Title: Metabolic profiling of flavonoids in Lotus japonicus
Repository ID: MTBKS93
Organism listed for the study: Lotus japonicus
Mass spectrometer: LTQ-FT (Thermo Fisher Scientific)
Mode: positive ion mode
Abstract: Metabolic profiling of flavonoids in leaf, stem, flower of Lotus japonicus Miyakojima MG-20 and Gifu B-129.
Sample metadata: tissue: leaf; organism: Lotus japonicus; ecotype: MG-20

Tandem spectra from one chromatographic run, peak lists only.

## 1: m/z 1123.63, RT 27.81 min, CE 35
+, below 10%: 994.62	995.58	1037.54	1095.67	1107.69 | ++, 10-30%: 1067.61	1105.58	1106.62 | +++, 30-70%: 1066.64 | ++++, above 70% of base peak: 1065.63

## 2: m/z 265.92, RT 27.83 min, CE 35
+, below 10%: 102.00	103.09 | ++++, above 70% of base peak: 249.05

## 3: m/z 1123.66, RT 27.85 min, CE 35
+, below 10%: 994.62	995.65	1037.57	1095.68	1107.64 | ++, 10-30%: 1067.69	1105.68	1106.65 | +++, 30-70%: 1066.64 | ++++, above 70% of base peak: 1065.67

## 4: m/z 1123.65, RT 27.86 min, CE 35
+, below 10%: 994.58	995.60	1038.71	1095.62	1107.81 | ++, 10-30%: 1067.67	1105.62	1106.69 | +++, 30-70%: 1066.65 | ++++, above 70% of base peak: 1065.64

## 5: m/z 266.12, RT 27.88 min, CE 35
+, below 10%: 102.00	103.04 | ++++, above 70% of base peak: 249.02

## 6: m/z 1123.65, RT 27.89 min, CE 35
+, below 10%: 994.58	995.61	1037.53	1095.69	1107.65 | ++, 10-30%: 1067.67	1105.62	1106.65 | +++, 30-70%: 1066.63 | ++++, above 70% of base peak: 1065.61

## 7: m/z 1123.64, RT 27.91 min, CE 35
+, below 10%: 994.54	995.66	1037.66	1095.70	1107.77 | ++, 10-30%: 1067.76	1105.64	1106.71 | +++, 30-70%: 1066.66 | ++++, above 70% of base peak: 1065.62

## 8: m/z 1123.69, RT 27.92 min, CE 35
+, below 10%: 994.60	995.59	1037.60	1095.65	1107.63 | ++, 10-30%: 1067.64	1105.64	1106.66 | +++, 30-70%: 1066.62 | ++++, above 70% of base peak: 1065.62

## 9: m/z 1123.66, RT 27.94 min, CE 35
+, below 10%: 994.54	995.58	1037.71	1095.71	1107.64 | ++, 10-30%: 1067.75	1105.65	1106.69 | +++, 30-70%: 1066.64 | ++++, above 70% of base peak: 1065.61

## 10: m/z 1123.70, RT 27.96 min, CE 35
+, below 10%: 994.64	995.68	1037.62	1095.64	1107.67 | ++, 10-30%: 1067.62	1105.65	1106.65 | +++, 30-70%: 1066.62 | ++++, above 70% of base peak: 1065.61

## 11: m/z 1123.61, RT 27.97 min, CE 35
+, below 10%: 994.65	995.62	1037.69	1095.70	1107.76 | ++, 10-30%: 1067.67	1105.75	1106.68 | +++, 30-70%: 1066.60 | ++++, above 70% of base peak: 1065.63

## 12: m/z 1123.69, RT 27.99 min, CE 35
+, below 10%: 994.56	995.62	1037.74	1095.77	1107.69 | ++, 10-30%: 1067.63	1105.70	1106.73 | +++, 30-70%: 1066.66 | ++++, above 70% of base peak: 1065.63
